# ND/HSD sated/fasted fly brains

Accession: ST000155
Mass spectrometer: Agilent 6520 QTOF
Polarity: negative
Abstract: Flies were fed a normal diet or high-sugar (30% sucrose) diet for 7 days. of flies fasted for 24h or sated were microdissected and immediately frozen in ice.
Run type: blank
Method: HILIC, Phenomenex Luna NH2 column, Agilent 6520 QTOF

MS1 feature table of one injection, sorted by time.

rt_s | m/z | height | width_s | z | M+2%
151 | 693.978 | 5.9e2 | 13 | - | -
152 | 161.028 | 8.6e2 | 12 | - | -
152 | 234.923 | 7.3e2 | 11 | - | -
152 | 380.903 | 7.1e2 | 6 | - | -
153 | 274.880 | 1.3e3 | 11 | - | -
153 | 253.021 | 1.0e3 | 15 | - | -
153 | 896.012 | 7.9e2 | 19 | - | -
153 | 1003.924 | 6.3e2 | 25 | - | -
153 | 794.006 | 5.8e2 | 38 | - | -
153 | 396.850 | 5.4e2 | 10 | - | -
154 | 866.004 | 9.9e2 | 14 | - | -
154 | 312.986 | 9.2e2 | 11 | - | -
154 | 1036.069 | 6.9e2 | 14 | - | -
155 | 1031.978 | 1.3e3 | 17 | 1 | -
155 | 939.999 | 1.2e3 | 14 | - | -
155 | 855.977 | 1.2e3 | 15 | - | -
155 | 236.176 | 1.0e3 | 7 | - | -
155 | 335.901 | 9.8e2 | 14 | - | -
155 | 827.983 | 8.7e2 | 7 | - | -
155 | 984.993 | 8.1e2 | 17 | - | -
155 | 227.201 | 7.4e2 | 21 | - | -
155 | 1022.059 | 5.7e2 | 15 | - | -
155 | 407.194 | 5.7e2 | 13 | - | -
156 | 1008.029 | 1.1e3 | 22 | - | -
156 | 1042.046 | 1.0e3 | 18 | - | -
156 | 271.158 | 8.0e2 | 10 | - | -
156 | 241.215 | 6.7e2 | 16 | - | -
157 | 302.269 | 6.7e2 | 5 | - | -
157 | 469.233 | 5.8e2 | 12 | - | -
158 | 233.153 | 1.1e3 | 5 | - | -
162 | 194.900 | 9.0e2 | 7 | - | -
165 | 285.098 | 1.3e3 | 10 | - | -
165 | 254.903 | 6.6e2 | 8 | - | -
166 | 215.048 | 6.2e2 | 19 | - | -
167 | 338.896 | 5.5e2 | 8 | - | -
170 | 726.543 | 1.0e3 | 10 | - | -
170 | 740.524 | 7.8e2 | 8 | - | -
170 | 380.905 | 6.6e2 | 16 | - | -
170 | 338.892 | 6.1e2 | 4 | - | -
171 | 1036.070 | 5.6e2 | 8 | - | -
172 | 716.521 | 7.8e2 | 7 | - | -
172 | 744.550 | 6.8e2 | 8 | - | -
174 | 337.899 | 9.4e2 | 15 | - | -
175 | 257.925 | 8.6e2 | 14 | - | -
175 | 263.046 | 6.2e2 | 13 | - | -
176 | 209.068 | 1.1e3 | 57 | - | -
176 | 968.995 | 8.3e2 | 9 | - | -
176 | 706.989 | 7.3e2 | 16 | - | -
177 | 300.253 | 7.6e2 | 12 | - | -
178 | 198.955 | 5.7e2 | 15 | - | -
179 | 156.946 | 1.2e3 | 12 | - | -
179 | 233.923 | 1.0e3 | 15 | - | -
179 | 254.956 | 7.2e2 | 7 | - | -
179 | 234.919 | 7.0e2 | 23 | - | -
179 | 338.895 | 6.9e2 | 7 | - | -
179 | 112.983 | 5.5e2 | 18 | - | -
181 | 330.912 | 9.2e2 | 36 | - | -
181 | 215.049 | 5.8e2 | 19 | - | -
182 | 352.853 | 7.2e2 | 20 | - | -
182 | 314.897 | 6.0e2 | 6 | - | -
183 | 134.973 | 1.1e3 | 8 | - | -
183 | 212.914 | 6.8e2 | 20 | - | -
184 | 1010.024 | 9.3e2 | 27 | - | -
185 | 120.038 | 1.1e3 | 49 | - | -
185 | 176.930 | 9.9e2 | 32 | - | -
185 | 254.905 | 9.2e2 | 57 | - | -
185 | 396.858 | 8.4e2 | 23 | - | -
185 | 227.200 | 8.4e2 | 21 | - | -
185 | 263.040 | 7.1e2 | 6 | - | -
185 | 605.994 | 6.2e2 | 23 | - | -
185 | 388.815 | 5.6e2 | 45 | - | -
186 | 214.912 | 8.8e2 | 23 | - | -
186 | 227.203 | 8.6e2 | 15 | - | -
186 | 958.966 | 8.1e2 | 12 | - | -
186 | 271.082 | 6.5e2 | 46 | - | -
187 | 314.903 | 7.1e2 | 13 | - | -
187 | 212.911 | 6.3e2 | 8 | - | -
188 | 176.981 | 1.2e3 | 28 | - | -
188 | 152.933 | 8.3e2 | 23 | - | -
188 | 259.922 | 7.4e2 | 30 | - | -
188 | 338.899 | 6.8e2 | 8 | - | -
188 | 241.217 | 6.2e2 | 21 | - | -
189 | 98.952 | 1.0e3 | 45 | - | -
189 | 254.956 | 8.5e2 | 10 | - | -
190 | 137.935 | 5.6e2 | 40 | - | -
191 | 310.897 | 7.9e2 | 19 | - | -
191 | 256.236 | 7.2e2 | 33 | - | -
192 | 263.045 | 6.1e2 | 31 | - | -
193 | 288.906 | 9.1e2 | 9 | - | -
193 | 356.989 | 6.2e2 | 13 | - | -
194 | 330.976 | 5.9e2 | 9 | - | -
195 | 115.076 | 1.1e3 | 33 | - | -
196 | 234.923 | 8.5e2 | 22 | - | -
198 | 225.079 | 6.2e2 | 35 | - | -
199 | 312.906 | 1.1e3 | 36 | - | -
200 | 310.900 | 1.0e3 | 84 | - | -
202 | 380.972 | 5.6e2 | 14 | - | -
204 | 254.952 | 7.4e2 | 8 | - | -
205 | 138.018 | 6.7e2 | 37 | - | -
205 | 150.939 | 5.5e2 | 6 | - | -
